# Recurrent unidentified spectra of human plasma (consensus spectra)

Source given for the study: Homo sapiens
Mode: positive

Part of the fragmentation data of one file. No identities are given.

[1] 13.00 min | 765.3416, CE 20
mz	INTENSITY
376.187	100
447.224	84
390.162	72
576.266	64
263.103	41
319.125	40
633.287	24
503.246	23
314.171	19
548.271	18
765.341	16
301.114	16
201.087	16
690.309	15
190.082	15
577.269	12
448.227	11
258.108	11
372.151	11
377.190	11
133.061	9
86.097	8

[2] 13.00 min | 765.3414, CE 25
mz	INTENSITY
376.186	100
263.103	93
447.224	41
390.162	28
201.087	28
190.082	25
86.096	23
319.125	20
235.108	18
133.061	17
185.128	15
314.171	15
301.114	15
258.108	12
377.190	12
576.266	11
372.151	10
261.160	9
503.246	9
548.271	8
360.192	8
316.113	6

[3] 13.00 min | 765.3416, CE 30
mz	INTENSITY
263.103	100
376.187	46
235.108	41
86.096	37
201.087	22
133.061	19
190.082	18
185.128	18
120.081	10
447.224	9
173.092	8
301.114	8
258.108	7
115.050	7
264.106	7
319.125	6
261.160	6
314.171	6
157.134	6
316.114	5
233.165	5
377.190	5

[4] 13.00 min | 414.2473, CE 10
mz	INTENSITY
414.247	100
405.242	5
405.744	2
341.711	1
133.085	1
189.123	1

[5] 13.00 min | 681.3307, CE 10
mz	INTENSITY
147.077	100
218.114	69
681.329	42
532.272	17
300.155	17
573.287	16
317.182	16
387.187	11
661.314	9
555.278	9
445.241	7
574.292	5
130.050	5
148.080	4
219.117	3
662.318	3

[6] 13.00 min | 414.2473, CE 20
mz	INTENSITY
171.113	100
414.246	88
341.710	84
405.242	69
172.097	50
189.123	43
405.743	29
342.212	27
332.705	26
184.121	25
341.218	22
350.223	18
133.086	16
320.189	15
89.060	14
299.160	14
269.173	12
396.237	12
154.086	11
311.184	8
248.154	8
257.159	7

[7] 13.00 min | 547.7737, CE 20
mz	INTENSITY
547.774	100
538.768	14
539.269	9
539.769	3
264.269	2
530.529	2
491.232	1
86.096	1
133.086	1
104.107	1
177.112	1
70.065	1
483.253	1
178.232	1

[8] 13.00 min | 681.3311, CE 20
mz	INTENSITY
147.077	100
218.114	68
130.050	19
300.155	13
86.097	11
72.081	11
555.279	10
317.182	8
187.072	8
201.087	8
387.187	7
532.273	6
573.287	5
456.209	4
219.117	4
148.080	4
661.315	3
386.204	3
445.241	3
101.071	3
515.247	2
315.166	2

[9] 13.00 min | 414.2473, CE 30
mz	INTENSITY
184.121	100
171.113	72
172.097	52
154.086	38
269.173	34
189.123	13
89.060	9
341.218	6
384.260	6
133.086	5
153.102	5
332.705	5
341.710	4
248.154	4
173.100	3
281.150	3
104.107	3
184.074	3
155.089	3
359.229	3
366.250	3
342.202	3

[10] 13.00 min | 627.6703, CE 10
mz	INTENSITY
627.670	100
621.667	4
622.002	4
622.334	2

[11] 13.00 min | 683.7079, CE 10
mz	INTENSITY
684.041	100
683.707	95
683.327	1

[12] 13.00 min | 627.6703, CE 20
mz	INTENSITY
627.670	100
622.001	44
621.667	43
622.335	21
267.109	14
247.129	10
249.098	7
622.669	6
132.102	6
86.097	5
583.972	5
380.193	4
129.102	4
584.307	4
578.302	4
577.969	3
584.649	3
615.996	3
362.182	3
584.988	2
545.964	2
616.327	2

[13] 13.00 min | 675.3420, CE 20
mz	INTENSITY
675.342	100
251.150	40
473.719	21
539.798	15
380.193	10
540.299	9
474.220	8
496.282	7
234.124	7
517.234	6
644.866	5
637.982	4
223.155	4
166.061	4
252.154	4
496.783	4
421.186	4
86.097	4
129.102	3
637.648	3
645.368	3
638.319	3

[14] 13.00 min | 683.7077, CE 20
mz	INTENSITY
683.707	100
678.037	7
129.102	7
677.704	6
678.370	3
640.344	3
640.010	3
260.197	2
215.139	2
640.679	2
678.705	2
646.348	2
243.134	1
86.097	1
505.287	1
448.746	1
132.102	1
645.850	1
240.134	1
577.319	1
101.071	1
577.822	1

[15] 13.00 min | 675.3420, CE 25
mz	INTENSITY
251.150	100
473.718	36
380.193	29
234.124	25
166.061	24
129.102	20
86.097	19
223.155	16
539.798	15
675.343	14
474.219	13
421.186	11
252.154	10
70.065	9
496.282	9
540.300	9
517.234	8
110.072	7
84.081	7
183.149	7
493.277	7
483.256	7

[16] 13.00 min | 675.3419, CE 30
mz	INTENSITY
251.150	100
129.102	48
86.097	39
166.061	36
234.124	34
380.193	34
70.065	26
223.155	25
110.072	25
84.081	21
183.149	19
240.134	13
421.186	12
252.154	11
267.109	10
211.144	9
101.071	8
473.719	8
178.134	8
493.276	7
621.336	7
550.229	6

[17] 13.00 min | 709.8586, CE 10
mz	INTENSITY
709.858	100
637.334	18
637.084	13
637.585	13
637.837	6
638.087	3
292.100	2
274.089	1

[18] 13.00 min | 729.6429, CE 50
mz	INTENSITY
70.063	100
72.079	40
173.127	38
169.132	28
155.080	22
201.122	18
197.127	12
127.085	11
101.069	10
129.100	10
254.148	8
167.080	7
185.090	7
228.133	7
115.085	7
110.070	7
157.095	6
84.079	5
226.153	5
226.117	5
84.043	5
71.067	4

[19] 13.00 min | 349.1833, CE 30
mz	INTENSITY
349.183	100
175.034	1

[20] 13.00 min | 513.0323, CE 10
mz	INTENSITY
513.032	100
508.781	41
508.530	33
509.031	19
509.281	7
509.531	3
243.135	1

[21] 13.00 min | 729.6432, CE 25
mz	INTENSITY
173.129	100
70.065	100
201.123	82
72.081	75
169.134	57
197.129	49
228.134	40
254.150	28
155.082	27
101.071	19
300.192	16
384.715	15
528.610	14
428.251	14
483.256	13
528.275	13
420.234	12
266.151	12
185.092	12
528.944	12
226.155	11
174.132	11

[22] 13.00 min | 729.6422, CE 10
mz	INTENSITY
729.642	100
201.121	5
679.863	2
173.126	2
626.672	2
519.781	2
679.613	1
491.271	1
520.282	1
680.113	1
428.248	1
627.338	1
491.772	1

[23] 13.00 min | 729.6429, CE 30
mz	INTENSITY
173.126	100
201.121	95
70.063	69
72.078	62
197.126	59
169.131	50
228.132	47
528.273	36
254.148	32
528.608	31
300.190	25
420.233	23
455.752	22
428.249	20
155.079	18
296.195	18
483.255	16
101.069	16
325.221	13
384.715	12
528.941	12
627.005	12

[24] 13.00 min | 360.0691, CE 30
mz	INTENSITY
184.036	100
276.954	60
204.932	34
199.021	32
294.965	28
224.939	22
319.194	20
222.943	19
337.205	18
206.928	15
80.947	12
248.959	11
181.010	11
306.897	9
258.943	9
135.002	8
161.095	7
144.043	7
186.922	6
308.900	6
185.040	6
162.049	6

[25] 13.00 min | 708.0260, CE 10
mz	INTENSITY
708.025	100
129.102	1

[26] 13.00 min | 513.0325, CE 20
mz	INTENSITY
508.780	100
508.530	85
197.129	70
509.031	56
353.182	47
215.139	45
86.097	43
225.124	38
101.071	29
509.281	23
132.102	21
129.102	17
243.134	16
84.045	12
504.275	12
258.109	10
102.055	9
354.185	8
504.776	8
509.534	7
242.150	7
325.186	5

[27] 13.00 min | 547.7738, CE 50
mz	INTENSITY
86.097	100
70.065	70
84.045	45
102.055	21
101.071	20
84.081	20
264.269	14
215.139	13
197.129	11
129.102	11
110.072	10
409.139	9
391.128	9
116.071	7
452.217	7
229.155	6
69.070	5
81.070	5
72.081	5
87.100	5
296.092	5
67.054	5

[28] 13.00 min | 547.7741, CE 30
mz	INTENSITY
547.774	100
538.768	90
539.268	53
482.227	40
491.231	36
86.097	31
530.529	21
482.727	20
70.066	19
483.255	18
264.269	17
539.767	14
229.155	14
491.734	14
426.711	11
215.139	10
483.754	9
101.071	8
523.764	8
530.260	7
129.102	7
529.763	7

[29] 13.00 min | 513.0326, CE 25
mz	INTENSITY
197.129	100
86.097	51
129.102	39
101.071	38
353.182	35
225.124	32
215.139	31
84.045	21
132.102	15
102.055	12
198.132	9
242.150	9
260.197	8
240.134	8
258.109	7
129.066	7
243.134	7
241.082	7
448.746	5
84.081	5
354.185	5
508.780	5

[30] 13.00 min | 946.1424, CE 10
mz	INTENSITY
946.141	100
849.444	36
849.110	32
849.777	30
850.115	4
850.109	3
678.889	1
851.041	1
859.433	1
776.232	1
915.499	1
635.581	1
93.866	1
647.990	1
117.065	1
440.847	1
354.320	1
319.251	1
204.083	1
821.294	1
284.797	1
